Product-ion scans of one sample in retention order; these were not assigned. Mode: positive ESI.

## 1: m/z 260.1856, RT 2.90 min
mz,intensity
85.0281,61
86.0353,7
101.0615,5
123.0799,6
125.0562,6
144.0618,5
145.0664,5
147.9465,5
151.1455,7
157.1553,5
159.0452,7
166.9043,4
176.9799,5
187.0957,7
189.0899,8
193.0473,5
195.0412,5
195.1478,8
198.1086,5
201.1053,8
202.1119,4
205.0849,4
213.1602,6
218.1139,5
225.1173,11
243.1225,7
257.1576,6
260.1878,100

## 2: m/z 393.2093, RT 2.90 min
mz,intensity
87.0466,17
98.0964,21
112.1107,20
113.9967,16
122.0297,22
125.0590,16
133.0188,20
145.0721,25
149.0219,19
175.1104,18
188.9006,23
196.0671,23
199.0486,19
214.0696,15
218.0872,25
225.9300,15
230.1342,24
243.1092,17
260.9668,20
264.9887,16
284.8822,15
290.0878,16
295.0956,16
299.0817,16
321.0530,16
381.0465,19
391.1440,24
393.2137,100

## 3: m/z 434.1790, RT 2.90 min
mz,intensity
86.0942,12
89.0586,13
98.9750,14
128.9800,13
130.0579,14
133.1011,12
166.0793,12
176.0897,11
183.0807,100
189.0453,14
223.1010,14
227.0267,12
243.0419,13
245.1888,12
284.0411,13
307.0921,17
313.0757,14
324.0367,13
340.0620,11
352.1167,12
354.1167,17
366.1003,11
378.8058,13
390.2074,12
399.1792,17
415.2535,37
425.6697,12
434.1772,19

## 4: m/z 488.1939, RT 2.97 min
mz,intensity
86.0950,6
141.1009,6
167.0374,6
171.0809,9
172.9557,6
205.0410,8
210.1095,100
211.0970,10
211.1417,7
219.1214,8
226.0727,7
237.0732,6
263.1405,6
273.1087,6
276.1279,10
279.0668,6
279.1413,9
301.0723,45
302.0834,9
307.0882,9
310.1018,7
338.1597,6
344.1412,7
361.0333,6
363.1358,17
443.9714,7
464.7254,7
486.1888,8

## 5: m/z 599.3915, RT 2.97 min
mz,intensity
102.0893,16
123.1153,14
137.0592,9
141.0535,8
145.0514,8
150.1126,9
197.1395,10
208.0633,8
216.1305,29
229.1230,9
241.9342,10
244.0838,12
256.0603,9
256.0866,9
314.0905,11
320.1130,8
324.1296,10
387.2251,9
395.1417,10
403.0267,9
457.0341,9
463.2237,10
472.0565,9
504.9937,10
523.1299,9
548.5364,9
558.6658,8
599.3899,100

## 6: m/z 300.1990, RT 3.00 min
mz,intensity
81.0717,15
84.0817,7
85.0253,8
90.9753,13
102.0910,40
118.0891,8
123.1149,34
125.1011,8
126.0523,7
136.0592,10
137.1341,8
152.9981,13
160.9558,8
171.0949,7
173.1259,8
183.0356,7
193.1385,100
196.0910,8
202.1076,19
205.0959,8
206.1201,9
215.0531,7
216.1225,32
216.9886,8
219.0843,8
237.0798,7
249.1044,7
300.1992,82

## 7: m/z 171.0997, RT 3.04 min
mz,intensity
95.0835,12
98.9774,19
101.0328,16
109.1021,14
111.0820,65
124.1120,12
125.0981,23
131.0351,20
132.0766,8
134.0585,5
137.0956,31
142.1236,13
144.0018,8
146.9951,16
149.9335,9
152.9893,14
153.0869,40
153.9948,16
159.0499,27
160.0549,17
160.0788,26
171.1016,100

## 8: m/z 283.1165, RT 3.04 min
mz,intensity
83.0869,6
95.0624,6
117.0579,46
123.1178,8
125.0155,5
125.0952,5
140.9882,6
142.0640,10
143.0712,18
144.0475,11
159.0935,6
169.0520,9
184.0884,7
187.0602,7
195.9756,9
209.0749,13
211.9905,11
220.0482,7
221.0582,6
223.9708,85
225.9729,61
226.9761,7
237.0025,14
239.0002,6
252.0279,5
265.9840,100
266.9752,11
267.9793,87

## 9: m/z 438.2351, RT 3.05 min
mz,intensity
95.0158,24
98.0978,31
109.0766,19
120.0134,19
165.1220,34
171.1006,25
202.1114,20
203.1156,31
210.0936,22
220.1073,47
221.1103,28
223.1698,24
226.9363,20
235.1586,62
253.0908,21
256.0479,19
260.0678,18
281.1603,27
285.1828,31
287.1013,18
290.0893,21
303.1319,19
315.1477,24
335.2401,32
394.2472,96
395.2481,41
402.1021,23
438.2327,100

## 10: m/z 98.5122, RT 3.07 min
mz,intensity
77.0374,78
77.9946,76
82.9966,59
86.0083,55
87.0000,100
92.8650,22
96.0152,67
96.9486,19

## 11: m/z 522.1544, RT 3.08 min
mz,intensity
99.0536,11
113.0699,9
134.0639,10
158.0205,11
166.0851,26
180.0483,22
192.1044,10
198.0575,63
199.0668,15
260.8217,11
295.1313,14
312.9667,10
313.1445,14
329.1120,10
343.1243,14
344.1110,13
346.1219,57
347.0725,17
347.1241,17
374.0905,21
401.0979,16
404.1419,12
420.0417,12
482.1273,14
498.4957,18
507.5045,20
520.1355,13
522.1560,100

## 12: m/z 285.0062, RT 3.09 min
mz,intensity
115.0512,3
117.0577,39
118.0668,5
130.0677,10
141.0518,4
143.0727,24
145.0519,14
158.0827,15
164.0724,4
169.0540,14
170.0540,4
187.0629,7
195.9731,8
197.9751,4
209.9877,4
211.9899,11
221.9795,4
222.9824,4
223.9702,37
224.9792,5
225.9688,67
239.0038,12
241.1333,4
265.9812,25
266.9826,10
267.9788,100
268.9814,11
285.0085,14

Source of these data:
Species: Homo sapiens
Instrument: maXis 4G
Study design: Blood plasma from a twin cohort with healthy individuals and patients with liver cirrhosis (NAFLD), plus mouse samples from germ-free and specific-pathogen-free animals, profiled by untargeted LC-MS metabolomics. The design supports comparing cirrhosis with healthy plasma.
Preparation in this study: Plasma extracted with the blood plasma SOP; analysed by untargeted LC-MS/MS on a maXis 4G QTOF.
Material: blood plasma
Clinical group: healthy
Project: Nobel twin study blood plasma
